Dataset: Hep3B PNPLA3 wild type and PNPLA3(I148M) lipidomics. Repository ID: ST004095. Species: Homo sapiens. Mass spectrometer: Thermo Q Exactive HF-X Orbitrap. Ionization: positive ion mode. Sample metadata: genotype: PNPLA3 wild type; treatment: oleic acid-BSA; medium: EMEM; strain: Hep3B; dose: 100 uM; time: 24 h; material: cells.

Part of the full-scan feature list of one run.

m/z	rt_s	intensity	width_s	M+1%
1007.8406	1316	7.3e6	5	63
1612.4986	1316	2.3e6	4	-
1717.5659	1316	1.3e6	4	-
970.8923	1316	1.2e6	4	-
246.9737	1316	1.1e6	5	-
725.6089	1316	9.8e5	7	-
703.6548	1316	8.7e5	23	-
290.2687	1316	8.1e5	65	-
302.7894	1316	7.3e5	6	-
1042.9336	1317	7.5e6	5	68
603.5341	1317	7.4e6	5	39
977.9175	1317	4.4e6	5	-
996.0298	1317	4.3e6	5	75
978.9074	1317	3.3e6	5	-
1028.9590	1317	2.8e6	5	69
246.7226	1317	1.8e6	5	-
1026.9407	1317	1.8e6	6	86
246.7303	1317	1.4e6	5	-
986.3515	1317	1.2e6	5	-
987.4952	1317	1.2e6	5	-
979.8932	1317	1.1e6	5	-
969.8874	1317	1.1e6	9	-
717.6132	1317	1.0e6	22	-
556.4416	1317	1.0e6	93	-
1614.5089	1317	9.2e5	8	-
600.4680	1317	1.1e6	106	-
246.9810	1317	1.0e6	6	-
240.4701	1317	1.0e6	5	-
1625.5082	1317	9.5e5	4	105
645.6291	1317	8.7e5	13	-
637.6239	1317	8.6e5	13	-
1016.9192	1318	7.6e6	8	84
683.6083	1318	4.9e6	187	-
665.5981	1318	4.2e6	187	-
952.2568	1318	3.8e6	5	-
969.6548	1318	3.7e6	5	-
961.9903	1318	3.7e6	5	-
953.2442	1318	2.5e6	4	-
970.6702	1318	2.5e6	5	-
668.6166	1318	2.2e6	185	-
659.5976	1318	1.6e6	7	42
240.2188	1318	1.5e6	5	-
1909.7176	1318	1.4e6	4	-
240.2262	1318	1.2e6	5	-
961.4531	1318	9.5e5	5	-
240.4768	1318	9.0e5	6	-
981.8236	1319	6.7e6	7	61
718.6461	1319	2.4e6	190	55
214.3755	1319	2.3e6	11	-
702.6504	1319	2.3e6	192	-
1599.4943	1319	1.4e6	4	86
496.4204	1319	1.1e6	58	-
394.3523	1319	1.0e6	32	-
746.5627	1319	7.2e5	125	-
1877.7418	1320	4.4e6	7	133
657.5927	1320	3.6e6	187	-
1321.2483	1320	2.4e6	5	121
1296.2379	1320	2.1e6	4	-
633.5814	1320	1.8e6	7	60
551.5030	1320	1.7e6	4	-
1335.2650	1320	1.5e6	4	113
713.6539	1320	1.2e6	24	-
204.0979	1320	6.8e5	198	-
739.7031	1320	6.2e5	36	-
700.6067	1321	1.5e6	187	-
639.5820	1321	9.4e5	65	-
1005.8554	1321	8.7e5	4	-
628.4993	1321	7.6e5	180	-
1063.9487	1321	7.1e5	7	-
615.4871	1321	6.2e5	16	-
233.7156	1321	5.7e5	7	-
1010.9102	1322	6.9e6	11	74
1716.5620	1322	9.4e5	4	-
1017.8786	1322	6.7e5	7	-
824.7694	1322	5.6e5	14	-
665.6547	1323	3.8e6	193	55
935.9711	1323	8.5e5	4	-
760.6929	1323	7.0e5	12	-
1689.5443	1323	6.0e5	4	118
991.9121	1324	2.8e6	7	41
666.6015	1324	2.7e6	184	-
1851.7252	1324	1.7e6	7	152
926.5846	1324	1.1e6	7	-
935.7720	1324	1.0e6	7	-
943.2866	1324	9.7e5	8	-
777.6507	1324	8.2e5	4	-
927.5721	1324	7.2e5	6	-
663.6418	1324	7.2e5	6	-
875.7886	1324	6.1e5	47	-
635.5971	1324	3.8e6	6	46
798.7120	1324	3.8e6	5	57
955.8084	1324	3.6e6	8	61
575.5033	1324	8.2e5	6	-
1038.9410	1325	4.8e6	9	68
607.5655	1325	1.4e6	6	50
579.5346	1325	1.2e6	4	-
1825.7108	1325	1.0e6	4	112
913.8193	1326	5.4e6	5	63
929.7920	1326	1.8e6	5	50
549.4869	1326	1.1e6	5	54
849.7734	1326	7.0e5	105	-
1050.9450	1327	6.8e5	8	-
1005.8833	1328	3.3e6	5	61
1295.2350	1328	2.5e6	4	85
1027.9420	1328	2.0e6	7	76
967.8809	1328	1.5e6	15	-
1056.9525	1328	1.2e6	5	67
1021.8561	1328	8.7e5	5	85
979.8665	1330	4.2e6	7	69
1030.9361	1330	1.6e6	7	89
995.8396	1330	1.2e6	8	69
1361.2821	1330	1.1e6	6	108
722.6807	1331	1.4e6	6	-
1026.9416	1331	1.4e6	8	-
969.8972	1331	8.3e5	8	-
1004.9233	1331	6.3e5	7	-
953.8510	1332	1.5e6	10	69
852.7981	1332	8.1e5	29	-
1024.9270	1332	5.8e5	8	86
1090.9739	1333	3.2e6	5	82
1401.3109	1334	1.5e6	8	-
968.8873	1334	1.3e6	18	-
918.8841	1334	2.4e6	8	75
565.5665	1334	1.1e6	182	-
537.5353	1334	9.9e5	210	-
675.6281	1334	9.6e5	9	39
509.4746	1334	8.2e5	12	-
1028.9120	1334	5.8e5	16	-
1380.2470	1335	3.6e6	5	103
1349.2814	1335	2.8e6	5	105
725.6875	1335	2.1e6	65	-
287.2731	1335	1.4e6	5	-
247.2419	1335	1.0e6	4	-
752.6910	1335	1.0e6	5	56
679.6354	1335	9.5e5	17	68
273.2574	1335	7.7e5	5	-
233.2263	1335	7.5e5	5	-
665.4599	1335	7.1e5	20	-
217.1951	1335	6.1e5	5	-
1047.9828	1336	4.1e6	5	84
419.3153	1336	3.7e6	19	30
243.2108	1336	2.4e6	5	-
1358.2701	1336	2.3e6	5	112
257.2262	1336	1.8e6	5	-
619.6016	1336	1.7e6	6	51
259.2420	1336	1.6e6	5	-
338.3415	1336	1.5e6	224	26
215.1794	1336	1.2e6	5	-
282.2790	1336	1.2e6	191	-
1397.2304	1336	8.8e5	4	-
725.6079	1336	8.6e5	35	-
229.1950	1336	8.3e5	5	-
285.2423	1336	7.4e5	131	-
201.1637	1336	6.9e5	5	-
892.8685	1337	7.0e6	5	61
723.6772	1337	2.0e6	6	44
1402.3134	1337	1.9e6	8	59
482.4050	1337	1.5e6	202	-
391.2837	1337	1.3e6	26	38
1062.9412	1337	6.4e5	5	-
367.2858	1337	6.2e5	5	-
739.5726	1337	6.1e5	11	-
1693.5750	1338	2.3e6	5	134
748.6957	1338	2.2e6	5	54
1005.5628	1338	1.4e6	5	-
1427.3286	1338	1.3e6	4	118
1699.5342	1338	1.1e6	4	-
1006.5502	1338	1.1e6	4	-
1025.4710	1338	1.0e6	5	-
674.6187	1338	7.4e5	22	-
681.4837	1338	7.3e5	90	-
922.8787	1339	7.7e6	5	68
1070.9673	1339	4.8e6	5	89
1035.8717	1339	4.2e6	5	87
1064.9564	1339	3.2e6	10	86
699.6036	1339	3.0e6	192	-
603.5344	1339	2.6e6	4	-
684.6118	1339	2.1e6	187	-
1056.9898	1339	1.6e6	5	76
593.5872	1339	1.3e6	6	37
214.3731	1339	1.3e6	19	-
384.3254	1339	1.2e6	22	-
1667.5587	1339	1.1e6	4	91
352.2456	1339	9.3e5	133	-
253.7306	1339	8.1e5	5	-
1055.9722	1339	7.9e5	4	-
314.3244	1339	7.4e5	12	-
408.3683	1339	7.2e5	56	-
743.6780	1339	5.9e5	65	-
253.7382	1339	5.7e5	5	-
715.6599	1340	5.2e6	5	59
1985.8374	1340	2.2e6	4	140
704.6301	1340	1.7e6	193	-
584.4732	1340	8.9e5	192	-
986.8915	1340	6.9e5	11	-
399.2504	1340	6.1e5	32	-
1044.9523	1341	6.3e6	11	-
1959.8192	1341	2.1e6	4	144
866.8518	1341	1.9e6	5	46
998.0803	1341	1.5e6	4	-
